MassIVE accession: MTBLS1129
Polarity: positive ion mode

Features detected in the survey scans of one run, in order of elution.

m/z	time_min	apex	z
528.788	2.94	6.1e3	2
545.262	2.94	5.4e3	-
507.860	2.94	4.9e3	-
643.559	2.94	4.9e3	-
605.354	2.94	4.9e3	-
400.913	2.94	4.8e3	-
634.072	2.94	1.9e4	-
633.823	2.94	1.5e4	2
632.322	2.94	6.6e3	3
503.854	2.94	4.9e3	-
515.048	2.94	4.6e3	-
643.305	2.94	4.4e3	2
400.243	2.95	2.3e4	3
610.845	2.95	1.5e4	2
473.508	2.95	1.3e4	3
514.804	2.95	1.0e4	2
411.836	2.95	8.0e3	3
412.878	2.95	6.3e3	3
621.836	2.95	4.4e3	-
618.822	2.95	4.3e3	-
599.844	2.95	3.1e4	2
346.149	2.95	2.7e4	-
448.426	2.95	2.5e4	3
690.782	2.95	2.3e4	2
598.779	2.95	2.0e4	2
442.539	2.95	1.7e4	3
682.800	2.95	1.3e4	2
455.533	2.95	7.8e3	3
709.758	2.95	7.5e3	2
434.219	2.95	6.5e3	-
563.272	2.95	6.4e3	2
433.966	2.95	6.2e3	2
701.771	2.95	5.5e3	2
355.383	2.95	5.4e3	-
663.302	2.95	5.2e3	2
571.332	2.95	4.9e3	1
441.267	2.95	4.6e3	-
433.973	2.96	6.5e3	-
654.818	2.96	4.7e3	-
272.933	2.96	7.6e3	-
654.566	2.96	4.3e3	2
569.313	2.97	9.8e3	-
441.763	2.97	4.9e3	-
564.358	2.97	1.9e4	-
279.092	2.97	7.7e3	1
497.770	2.98	3.1e4	2
621.649	2.98	2.7e4	3
705.843	2.98	9.0e3	2
257.979	2.98	4.3e3	-
663.356	2.98	1.1e4	1
498.525	2.98	9.1e3	-
648.329	2.98	7.7e3	-
664.027	2.98	7.1e3	-
441.295	2.98	6.9e3	-
476.231	2.98	6.5e3	-
475.972	2.98	6.4e3	-
719.012	2.98	5.3e3	3
507.508	2.98	4.7e3	-
578.282	2.98	4.5e3	-
611.968	2.99	3.3e4	3
405.524	2.99	3.3e4	3
535.608	2.99	2.0e4	3
459.981	2.99	1.9e4	-
468.716	2.99	1.1e4	2
468.967	2.99	1.1e4	-
607.781	2.99	7.8e3	2
802.901	2.99	7.4e3	2
624.617	2.99	6.7e3	3
548.259	2.99	6.5e3	1
452.884	2.99	6.0e3	-
917.448	2.99	4.4e3	2
437.253	3.00	9.8e3	2
436.753	3.00	1.1e4	1
664.661	3.00	7.8e3	3
272.936	3.00	7.0e3	-
183.185	3.00	6.5e3	-
432.473	3.00	5.5e3	-
524.781	3.01	1.1e4	2
432.227	3.01	6.0e3	-
538.291	3.01	7.7e3	-
188.919	3.02	1.3e4	-
608.787	3.02	8.6e3	-
231.907	3.02	7.9e3	-
280.097	3.02	7.8e3	-
273.955	3.02	7.5e3	-
120.079	3.02	7.2e3	-
352.837	3.02	1.0e4	3
272.933	3.02	8.2e3	-
765.381	3.02	7.1e3	2
613.333	3.03	6.2e3	-
483.256	3.03	6.2e3	-
783.850	3.03	5.0e3	2
553.951	3.04	1.8e4	3
582.969	3.04	6.3e3	-
390.551	3.04	5.1e3	-
483.050	3.04	5.0e3	-
566.267	3.04	4.9e3	-
547.769	3.04	4.8e3	2
567.267	3.04	4.6e3	-
483.455	3.04	4.5e3	-
